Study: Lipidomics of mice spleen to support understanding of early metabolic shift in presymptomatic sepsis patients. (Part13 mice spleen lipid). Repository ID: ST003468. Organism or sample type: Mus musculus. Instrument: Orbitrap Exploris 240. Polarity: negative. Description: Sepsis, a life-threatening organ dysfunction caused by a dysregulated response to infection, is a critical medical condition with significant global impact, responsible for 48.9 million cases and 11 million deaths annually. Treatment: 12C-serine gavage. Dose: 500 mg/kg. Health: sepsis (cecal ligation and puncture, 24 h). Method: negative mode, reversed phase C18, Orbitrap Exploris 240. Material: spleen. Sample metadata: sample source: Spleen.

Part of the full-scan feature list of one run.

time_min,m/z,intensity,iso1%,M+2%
3.27,678.061,3.9e5,38,-
3.27,722.009,3.8e5,-,-
3.27,623.109,3.6e5,-,-
3.27,730.040,3.3e5,65,37
3.27,625.106,3.0e5,-,-
3.27,491.090,2.9e5,-,-
3.27,625.030,2.8e5,57,68
3.27,624.109,2.4e5,-,-
3.27,701.085,2.4e5,47,-
3.27,618.057,2.3e5,-,-
3.27,695.111,2.1e5,-,-
3.27,606.140,1.9e5,-,-
3.27,719.091,1.8e5,-,-
3.27,697.973,1.5e5,-,-
3.28,649.130,1.0e6,48,-
3.28,668.033,6.4e5,52,-
3.28,683.007,4.1e5,57,88
3.28,721.011,3.6e5,-,-
3.28,694.110,2.1e5,-,-
3.28,697.048,1.6e5,-,-
3.28,848.058,1.5e5,-,-
3.28,956.298,1.3e5,-,-
3.29,740.016,1.5e5,-,-
3.30,746.045,3.2e5,47,79
3.31,736.015,3.9e5,48,55
3.31,745.117,1.9e5,54,49
3.31,255.822,1.8e5,-,-
3.32,207.837,3.9e5,-,-
3.32,215.868,3.2e5,-,-
3.32,217.865,2.0e5,-,-
3.32,239.949,1.6e5,-,-
3.33,219.845,6.3e5,-,-
3.33,210.950,5.4e5,-,-
3.33,256.955,4.9e5,-,-
3.33,731.066,4.7e5,71,51
3.33,221.842,4.0e5,-,-
3.33,641.107,2.1e5,52,46
3.33,299.002,2.1e5,-,-
3.33,257.819,1.8e5,-,-
3.33,502.138,1.8e5,-,-
3.33,494.106,1.5e5,-,-
3.34,717.105,6.3e5,60,49
3.34,785.092,5.5e5,61,-
3.34,671.099,4.2e5,59,49
3.34,935.108,2.0e5,80,80
3.34,821.115,1.6e5,77,70
3.34,229.921,1.5e5,-,-
3.34,707.076,1.4e5,54,66
3.36,787.066,4.1e5,65,59
3.36,797.961,4.1e5,47,40
3.36,795.963,3.0e5,73,-
3.36,805.992,2.8e5,63,72
3.37,681.081,1.3e5,-,-
3.42,621.111,7.7e5,41,30
3.42,630.007,3.2e5,63,100
3.42,640.036,3.1e5,50,65
3.42,492.109,1.4e5,-,-
3.42,634.002,1.2e5,-,-
3.43,581.140,2.8e5,-,-
3.44,744.045,5.7e5,-,-
3.44,297.047,1.7e5,-,-
3.44,645.130,1.4e5,-,-
3.45,671.098,9.3e5,-,-
3.45,203.087,7.4e5,-,-
3.45,593.122,5.8e5,52,-
3.45,734.016,5.5e5,49,-
3.45,769.032,5.5e5,50,58
3.45,589.070,2.8e5,-,-
3.45,824.042,2.1e5,-,-
3.45,796.009,2.1e5,-,-
3.45,203.074,1.9e5,-,-
3.45,719.966,1.7e5,-,-
3.45,703.026,1.7e5,47,-
3.45,770.107,1.6e5,-,-
3.45,591.070,1.2e5,-,-
3.47,759.004,7.8e5,67,92
3.47,673.098,4.4e5,-,-
3.47,639.127,2.9e5,-,-
3.47,795.088,2.8e5,48,43
3.47,699.106,2.8e5,58,99
3.47,814.013,2.5e5,66,57
3.47,670.116,2.5e5,-,-
3.47,771.109,2.5e5,62,-
3.47,700.018,2.2e5,-,-
3.47,701.028,2.2e5,-,-
3.47,696.149,2.0e5,-,-
3.47,641.107,1.9e5,-,-
3.47,798.007,1.9e5,47,-
3.47,590.070,1.9e5,-,-
3.47,771.975,1.9e5,-,-
3.47,683.135,1.9e5,-,-
3.47,773.972,1.7e5,-,-
3.47,729.994,1.7e5,-,-
3.47,741.153,1.6e5,40,-
3.47,596.101,1.5e5,-,-
3.47,806.038,1.5e5,-,-
3.47,937.334,1.3e5,56,-
3.47,956.261,1.2e5,91,-
3.47,757.014,1.2e5,-,-
3.48,595.099,2.1e5,-,-
3.48,711.070,1.9e5,43,55
3.48,721.963,1.7e5,-,-
3.48,684.135,1.5e5,52,-
3.48,958.259,1.5e5,-,-
3.48,777.084,1.4e5,74,-
3.51,804.013,1.3e5,39,-
3.52,741.062,8.0e5,55,47
3.52,785.092,5.6e5,64,46
3.52,707.076,5.1e5,59,84
3.52,341.049,2.4e5,-,-
3.52,717.105,1.4e5,-,-
3.53,671.099,7.0e5,68,-
3.53,759.987,5.4e5,64,82
3.53,797.961,4.0e5,49,43
3.53,795.963,3.3e5,61,-
3.53,770.017,1.6e5,-,-
3.53,674.097,1.4e5,-,-
3.53,734.095,1.3e5,63,43
3.56,492.109,1.3e5,-,-
3.58,681.078,6.7e5,54,34
3.58,689.974,3.4e5,43,84
3.58,700.002,2.8e5,52,68
3.59,744.049,1.8e5,62,-
3.59,815.486,1.5e5,59,13
3.62,621.111,4.2e5,43,25
3.62,630.007,2.1e5,45,84
3.62,640.036,1.8e5,54,61
3.63,209.834,1.3e5,-,-
3.66,205.840,3.7e5,-,-
3.68,261.892,1.7e5,-,-
3.70,791.487,3.0e5,40,-
3.72,844.013,7.8e5,-,-
3.72,848.009,5.7e5,52,-
3.72,815.030,3.2e5,-,-
3.72,521.082,3.1e5,-,-
3.72,868.129,3.1e5,77,-
3.72,538.411,2.8e5,-,-
3.73,784.096,3.7e5,-,-
3.73,201.071,3.3e5,-,-
3.73,508.876,3.2e5,-,-
3.73,502.859,2.8e5,-,-
3.73,897.082,2.6e5,-,-
3.73,805.138,2.0e5,-,-
3.73,434.872,2.0e5,-,-
3.73,461.116,1.9e5,-,-
3.74,865.501,9.0e5,68,-
3.74,868.049,5.8e5,-,-
3.74,870.048,4.9e5,72,-
3.74,709.169,4.7e5,-,-
3.74,771.146,3.7e5,64,105
3.74,433.102,3.6e5,-,-
3.74,766.157,3.4e5,-,-
3.74,879.077,3.0e5,-,-
3.74,807.043,2.9e5,-,-
3.74,227.494,2.8e5,-,-
3.74,431.104,2.8e5,-,-
3.74,797.165,2.2e5,-,-
3.74,775.067,1.9e5,-,-
3.75,746.168,9.9e5,59,53
3.75,754.177,9.4e5,-,-
3.75,846.011,9.1e5,-,-
3.75,867.127,6.4e5,-,-
3.75,763.157,5.5e5,68,74
3.75,710.169,5.4e5,60,-
3.75,849.123,5.4e5,82,60
3.75,203.074,5.1e5,-,-
3.75,842.173,4.6e5,-,-
3.75,507.121,4.3e5,49,-
3.75,317.072,3.6e5,-,-
3.75,449.061,3.3e5,-,-
3.75,773.068,3.0e5,-,-
3.75,878.077,2.6e5,-,-
3.75,378.918,2.4e5,-,-
3.75,825.061,2.4e5,-,-
3.75,824.061,2.4e5,-,-
3.76,831.044,6.0e5,81,78
3.76,812.101,5.4e5,71,56
3.76,445.084,4.4e5,-,-
3.76,783.095,4.1e5,-,-
3.76,841.172,4.1e5,-,-
3.76,896.081,3.0e5,-,-
3.76,843.063,2.2e5,-,-
3.76,638.833,1.9e5,-,-
3.77,357.014,9.0e5,-,-
3.77,448.064,8.5e5,-,-
3.77,869.051,4.7e5,-,-
3.77,806.042,3.3e5,-,-
3.77,843.148,2.4e5,-,-
3.77,565.109,2.1e5,-,-
3.77,880.075,2.1e5,-,-
3.78,443.247,8.8e5,34,-
3.78,645.130,6.5e5,65,71
3.78,845.014,4.5e5,-,-
3.78,816.070,2.9e5,61,-
3.78,1349.244,2.5e5,-,-
3.78,850.007,2.4e5,-,-
3.78,841.071,2.1e5,-,-
3.78,854.048,1.9e5,-,-
3.80,669.120,8.1e5,65,42
3.80,767.487,2.6e5,-,-
3.80,1347.245,2.1e5,76,-
3.80,706.821,1.2e5,-,-
3.81,744.047,1.0e6,57,80
3.81,814.031,6.6e5,-,-
3.81,847.011,6.1e5,-,-
3.81,754.076,5.7e5,60,55
3.82,734.018,5.6e5,58,103
3.82,785.090,1.6e5,-,-
3.83,559.216,5.3e5,38,16
3.83,578.141,4.6e5,41,45
3.83,568.112,4.5e5,38,69
3.85,341.049,2.3e5,-,-
3.87,774.039,9.4e5,71,80
3.88,755.115,1.0e6,67,50
3.88,784.068,8.2e5,66,48
3.89,721.127,4.6e5,-,-
3.89,723.124,4.0e5,58,-
3.89,722.127,3.4e5,-,-
3.89,748.146,3.1e5,61,57
3.89,804.014,1.5e5,65,65
3.89,641.107,1.3e5,41,28
3.89,685.151,1.2e5,42,43
3.90,505.051,1.6e5,44,-
3.91,210.950,5.7e5,-,-
3.91,493.242,3.4e5,31,-
3.91,299.002,2.9e5,-,-
3.93,841.502,1.1e6,55,16
3.93,207.837,4.1e5,-,-
3.93,205.840,3.7e5,-,-
3.93,221.025,3.0e5,-,-
3.93,721.148,1.8e5,-,-
3.93,229.921,1.7e5,-,-
3.93,209.834,1.6e5,-,-
3.93,218.817,1.6e5,-,-
3.93,220.814,1.5e5,-,-
3.93,492.109,1.4e5,22,93
3.94,256.955,5.1e5,-,-
3.94,215.868,2.7e5,-,-
3.94,229.874,1.5e5,-,-
3.95,783.114,3.2e5,63,48
3.95,502.138,1.8e5,26,66
3.95,261.892,1.7e5,-,-
3.95,850.018,1.4e5,72,65
3.96,831.094,3.0e5,56,45
3.96,841.988,1.3e5,45,-
4.00,867.517,3.4e5,49,-
4.01,671.098,7.3e5,64,48
4.01,445.238,1.4e5,-,-
4.01,491.359,1.2e5,24,-
4.02,297.047,4.4e5,23,15
4.02,383.189,4.0e5,36,-
4.02,448.099,3.6e5,32,13
4.02,249.978,2.4e5,-,-
4.02,504.116,2.2e5,31,80
4.02,221.889,2.2e5,-,-
4.02,447.064,2.0e5,35,28
4.02,421.226,2.0e5,31,-
4.02,468.186,1.5e5,-,-
4.02,224.028,1.3e5,-,-
4.04,641.107,1.1e6,57,42
4.04,804.105,1.0e6,75,44
4.04,505.051,8.4e5,39,32
4.04,685.151,6.1e5,57,44
4.04,519.103,4.9e5,47,21
4.04,668.142,4.1e5,54,-
4.04,454.134,3.9e5,27,71
4.04,849.111,3.5e5,73,61
4.04,402.163,3.2e5,24,37
4.04,821.116,2.5e5,77,77
4.04,203.087,2.5e5,-,-
4.04,219.892,2.3e5,-,-
4.04,495.221,2.2e5,25,-
4.04,744.137,1.9e5,-,-
4.04,743.139,1.7e5,-,-
4.04,445.085,1.6e5,39,29
4.04,745.137,1.6e5,-,-
4.04,297.153,1.5e5,29,-
4.04,225.897,1.3e5,-,-
4.05,667.141,5.5e5,-,-
4.05,412.192,3.5e5,32,-
4.05,235.926,2.7e5,-,-
4.05,343.994,1.3e5,-,-
4.06,721.126,1.1e6,67,87
4.06,748.147,6.1e5,62,55
4.06,725.121,4.4e5,-,-
4.06,785.068,3.7e5,71,29
4.06,885.489,1.7e5,-,-
4.07,655.159,7.9e5,59,41
4.07,774.039,4.4e5,60,73
4.07,784.069,4.4e5,-,-
4.07,731.155,3.0e5,66,51
4.08,755.114,4.0e5,70,52
4.08,645.130,1.4e5,60,76
4.09,924.075,1.6e5,52,41
4.09,922.077,1.4e5,-,-
4.09,903.152,1.4e5,69,69
4.09,923.078,1.3e5,-,-
4.10,604.461,3.2e5,34,-
4.10,461.116,2.0e5,48,35
4.11,801.142,1.1e6,52,19
4.11,510.197,5.8e5,26,59
4.11,431.032,5.7e5,34,26
4.11,546.174,5.6e5,26,79
4.11,521.082,3.5e5,44,36
4.11,593.122,2.4e5,52,-
4.11,550.167,2.0e5,25,-
4.12,808.035,9.1e5,59,109
4.12,828.094,9.1e5,62,52
4.12,812.032,4.9e5,44,28
4.12,723.146,1.3e5,-,-
4.12,816.075,1.2e5,81,-
4.14,745.117,4.3e5,72,55
4.14,859.110,2.5e5,65,44
4.14,781.092,1.7e5,56,69
4.14,655.068,1.4e5,-,-
4.14,844.035,1.4e5,78,46
4.16,752.047,8.7e5,43,19
4.16,768.109,3.8e5,67,43
4.16,711.161,2.8e5,60,55
4.16,798.034,2.0e5,57,104
4.16,667.195,1.8e5,52,35
4.16,771.058,1.5e5,73,92
4.16,1290.264,1.4e5,111,-
4.16,772.134,1.3e5,77,84
4.16,834.004,1.3e5,71,85
4.17,740.021,5.8e5,45,54
4.17,738.022,5.1e5,54,-
4.17,756.081,1.3e5,53,-
4.18,744.048,3.1e5,64,93
4.18,804.105,2.5e5,-,-
4.18,727.121,1.6e5,43,22
4.19,803.103,3.0e5,-,-
4.19,805.105,2.1e5,50,19
4.20,734.018,1.9e5,58,109
4.22,843.517,2.8e5,54,14
4.22,341.049,2.3e5,-,-
4.28,219.845,6.5e5,-,-
4.28,221.842,4.2e5,-,-
4.28,861.489,2.0e5,49,-
4.30,816.082,2.0e5,65,-
4.30,859.112,1.8e5,66,58
4.31,834.005,3.1e5,66,77
4.31,844.034,1.7e5,84,54
4.31,261.892,1.7e5,-,-
4.32,815.081,2.3e5,-,-
4.32,217.866,2.0e5,-,-
4.33,867.517,2.7e5,45,-
4.33,854.497,2.1e5,53,-
4.34,798.128,3.6e5,-,-
4.35,574.451,2.3e5,28,-
4.35,934.065,2.0e5,-,-
4.35,731.066,2.0e5,63,47
4.37,819.517,4.8e5,59,20
4.37,849.111,2.1e5,73,59
4.37,461.116,1.7e5,43,36
4.37,779.115,1.6e5,-,-
4.38,924.037,8.7e5,78,105
4.38,871.008,1.9e5,-,-
4.38,965.992,1.5e5,78,73
4.38,869.010,1.4e5,-,-
4.38,781.114,1.4e5,-,-
4.39,905.978,7.9e5,60,60
4.39,903.980,4.7e5,78,-
4.39,940.089,2.5e5,55,-
4.39,930.060,2.2e5,72,48
4.39,935.067,1.6e5,79,-
4.39,963.990,1.4e5,-,-
4.39,912.014,1.4e5,-,-
4.39,937.013,1.2e5,84,108
4.40,803.105,1.0e6,78,55
4.40,789.144,4.3e5,69,56
4.40,938.090,2.1e5,85,-
4.40,879.116,1.9e5,46,27
4.40,889.014,1.9e5,79,46
4.40,870.010,1.4e5,-,-
4.41,799.136,5.0e5,-,-
4.41,780.116,1.3e5,-,-
4.42,875.142,8.8e5,75,62
4.42,860.066,7.1e5,76,53
4.42,797.126,5.8e5,-,-
4.42,824.146,2.5e5,82,64
4.42,717.104,2.2e5,64,-
4.43,202.079,1.1e6,10,-
4.43,203.087,3.7e5,-,-
4.43,888.010,2.3e5,-,-
4.43,788.999,2.0e5,47,28
4.43,886.013,2.0e5,89,-
4.43,837.490,1.8e5,-,-
4.43,856.027,1.3e5,-,-
4.43,203.074,1.3e5,-,-
4.44,824.004,6.2e5,61,72
4.44,815.972,5.7e5,57,48
4.44,593.122,5.6e5,57,39
4.44,1188.251,5.5e5,86,63
4.44,813.975,5.1e5,57,-
4.44,780.045,4.6e5,54,43
4.44,1187.250,4.1e5,-,-
4.44,1097.201,4.1e5,109,95
4.44,722.050,3.2e5,56,50
4.44,683.135,3.2e5,69,34
